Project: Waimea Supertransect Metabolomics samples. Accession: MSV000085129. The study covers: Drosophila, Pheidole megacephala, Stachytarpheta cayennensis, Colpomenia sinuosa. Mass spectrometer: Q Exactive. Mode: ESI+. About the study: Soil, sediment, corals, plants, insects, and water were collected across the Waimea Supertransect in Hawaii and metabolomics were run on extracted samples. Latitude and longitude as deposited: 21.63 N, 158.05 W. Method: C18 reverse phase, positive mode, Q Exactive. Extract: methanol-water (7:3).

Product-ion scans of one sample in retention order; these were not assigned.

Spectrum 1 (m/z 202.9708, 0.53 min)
[192.9863/100, 84.9603/79, 202.9707/61, 162.0072/45, 88.9531/44, 136.9966/35, 143.9967/33, 174.9758/33, 164.9917/30, 146.9811/9, 102.9707/9, 118.9860/8, 155.0077/7, 192.9496/6, 133.9750/6, 97.9921/5, 143.9593/5, 114.9563/4, 179.9904/4, 106.9634/4]

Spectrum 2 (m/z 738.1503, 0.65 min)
[275.9927/100, 294.0033/27, 233.9820/10, 173.9611/8, 227.9715/7, 215.9712/6, 306.0035/6, 396.0369/5]

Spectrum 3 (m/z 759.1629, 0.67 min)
[261.0281/100, 417.0468/65, 441.0919/55, 321.0488/43, 381.0700/30, 279.0389/24, 170.9965/22, 243.0174/22, 219.0176/16, 291.0375/14, 201.0071/13, 273.0287/12, 158.9967/11, 399.0798/11, 351.0613/8, 189.0076/8, 98.9756/5, 237.0283/5, 182.9968/5, 254.9949/5, 333.0490/4, 213.0079/4]

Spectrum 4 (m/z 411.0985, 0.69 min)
[245.0507/100, 143.0190/16, 185.0297/14, 275.0620/12, 167.0199/9, 231.0350/8, 305.0709/8, 227.0408/7, 197.0297/7, 263.0616/7, 161.0300/6, 155.0197/5, 129.0034/5, 249.0476/4]

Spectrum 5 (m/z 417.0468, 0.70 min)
[261.0281/100, 170.9967/41, 201.0069/38, 243.0175/27, 219.0183/24, 279.0379/24, 321.0490/20, 158.9959/19, 189.0075/17, 98.9759/16, 182.9970/13, 291.0396/12, 417.0459/11, 110.9761/9, 237.0282/8, 143.0013/7, 273.0285/7, 128.9864/7, 177.0072/7, 116.9865/6, 161.0124/6, 170.9827/6]

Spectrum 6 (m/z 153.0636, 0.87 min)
[153.0638/100, 92.0475/33, 130.0171/10, 129.9854/7, 112.0065/4, 77.0697/4, 102.0229/4, 107.0017/3, 88.9907/3, 111.0441/3, 150.8395/3, 88.9530/3, 95.0387/3]

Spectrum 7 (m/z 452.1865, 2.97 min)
[193.0496/100, 206.0939/95, 343.1175/65, 181.0858/59, 191.0704/49, 149.0600/45, 361.1274/41, 194.0941/35, 192.0782/34, 207.1019/34, 224.1042/29, 169.0861/28, 189.0913/28, 355.1175/26, 373.1284/23, 151.0391/22, 179.0702/21, 205.0498/21, 121.0651/20, 163.0753/17, 161.0598/16, 342.1107/15]

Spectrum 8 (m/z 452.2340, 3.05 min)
[211.0966/100, 193.0861/50, 176.0832/33, 149.0598/21, 179.0704/11, 181.0858/10, 164.0831/9, 133.0652/8, 147.0438/7, 161.0597/7, 167.0703/7, 151.0757/7, 165.0908/7, 206.0936/6, 194.0946/6, 137.0599/6, 197.0450/5, 119.0495/4, 162.0675/4]

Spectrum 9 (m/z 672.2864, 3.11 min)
[207.0653/100, 175.0392/21, 209.0810/16, 167.0706/10, 369.1183/9, 147.0449/5]

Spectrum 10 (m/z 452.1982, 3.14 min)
[176.0832/100, 164.0833/28, 207.0657/26, 192.0778/26, 206.0941/23, 151.0755/21, 193.0496/20, 343.1187/20, 361.1270/20, 197.0447/19, 329.1001/19, 179.0698/19, 194.0940/18, 373.1270/16, 193.0858/16, 167.0699/16, 191.0696/14, 341.1016/14, 175.0398/14, 149.0600/13, 177.0549/11, 352.1006/10]

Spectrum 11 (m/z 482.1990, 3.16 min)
[206.0939/100, 224.1044/74, 194.0939/51, 211.0964/34, 191.0702/26, 181.0860/23, 193.0860/22, 192.0782/17, 197.0446/17, 179.0705/15, 196.1096/13, 391.1388/13, 223.0968/11, 195.1015/10, 373.1280/10, 403.1379/8, 372.1206/6, 175.0756/6, 209.0808/5]

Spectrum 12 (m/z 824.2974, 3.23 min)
[373.1281/100, 181.0495/45, 341.0866/42, 206.0940/17, 223.0966/17, 391.1387/17, 197.0440/17, 192.0779/13, 165.0546/12, 198.0524/11, 194.0942/11, 224.1048/9, 181.0855/8, 385.1285/8, 191.0703/7, 403.1393/6, 389.1238/6, 535.1804/6, 345.1319/5, 421.1492/5, 193.0862/5, 517.1752/4]

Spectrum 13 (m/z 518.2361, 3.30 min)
[518.2363/100, 234.0864/48, 306.1310/15, 247.0938/8, 276.1205/6, 219.0630/4, 235.0949/3, 262.1060/2]

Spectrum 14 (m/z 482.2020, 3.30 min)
[211.0600/100, 192.0780/47, 177.0547/23, 191.0699/18, 179.0699/15, 181.0862/15, 180.0777/13, 209.0811/12, 151.0389/10, 151.0756/9, 124.0520/8, 403.1390/8, 391.1404/7, 149.0599/7, 163.0757/7, 183.0653/7, 167.0701/6, 210.0887/5, 195.0651/5, 359.1118/5, 224.1044/4, 165.0549/4]

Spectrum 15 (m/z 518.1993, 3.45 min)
[518.1998/100, 306.1312/49, 276.1207/16, 247.0942/11, 234.0500/9, 254.1391/3, 284.1493/3, 235.0582/2, 246.1100/2, 261.0975/2]

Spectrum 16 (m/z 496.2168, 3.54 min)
[206.0938/100, 211.0602/70, 224.1041/58, 194.0939/35, 191.0702/30, 181.0860/24, 211.0960/17, 192.0781/16, 179.0705/15, 223.0957/15, 196.1098/12, 193.0857/12, 373.1286/11, 195.1020/8, 417.1540/6, 209.0808/6, 163.0760/5, 175.0755/5, 151.0390/5, 405.1533/5, 183.0660/4, 168.0787/4]

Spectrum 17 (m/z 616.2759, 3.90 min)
[193.0861/100, 161.0598/57, 133.0649/14, 105.0703/8, 209.0806/5]

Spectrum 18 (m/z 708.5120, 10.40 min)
[495.2660/100, 551.3284/50, 439.2029/50, 607.3906/45, 663.4528/34, 383.1412/28, 327.0789/13]

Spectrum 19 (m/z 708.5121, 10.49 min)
[495.2662/100, 439.2031/54, 551.3287/46, 607.3907/45, 383.1410/31, 663.4539/30, 327.0787/13, 308.3427/4]

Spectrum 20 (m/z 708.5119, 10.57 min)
[495.2661/100, 439.2035/50, 607.3911/49, 551.3284/45, 663.4540/38, 383.1395/22, 327.0787/12, 308.3397/5, 193.9048/4, 554.8377/4]

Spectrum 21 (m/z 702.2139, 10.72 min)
[355.0699/100, 285.0096/74, 359.0285/71, 299.0616/71, 91.0579/66, 223.0639/46, 225.0426/34, 429.0893/29, 167.0553/22, 371.1015/20, 149.0446/16, 281.0512/13, 268.9800/12, 341.0194/10, 227.0224/7, 297.0819/7, 283.0302/7, 445.1206/7, 114.0735/5, 373.0810/5, 303.0215/5, 342.9966/5]

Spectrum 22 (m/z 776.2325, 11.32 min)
[355.0701/100, 299.0615/84, 359.0283/64, 285.0096/63, 91.0579/42, 223.0640/31, 225.0427/25, 371.1003/23, 429.0884/22, 167.0556/20, 281.0511/16, 149.0450/13, 268.9788/10, 373.0806/9, 341.0177/8, 303.0204/7, 415.0361/6, 297.0827/6, 445.1194/6, 221.0860/5, 344.9756/5, 239.0955/5]

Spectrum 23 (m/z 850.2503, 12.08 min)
[355.0702/100, 285.0099/66, 299.0622/60, 91.0580/53, 359.0288/52, 429.0896/22, 167.0551/20, 225.0437/19, 223.0629/19, 371.1020/19, 149.0452/12, 281.0518/12, 341.0172/10, 239.0952/10, 268.9797/10, 283.0313/5, 114.0744/5, 297.0836/5, 373.0803/5, 171.8385/4, 381.9144/4, 324.9857/4]

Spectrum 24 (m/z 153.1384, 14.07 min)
[89.0025/100, 117.9597/43, 135.9701/23, 112.0182/22, 101.0115/17, 98.0077/15, 79.9972/13, 140.9754/11, 153.1386/10, 118.9675/5, 88.0048/5, 100.0148/5]
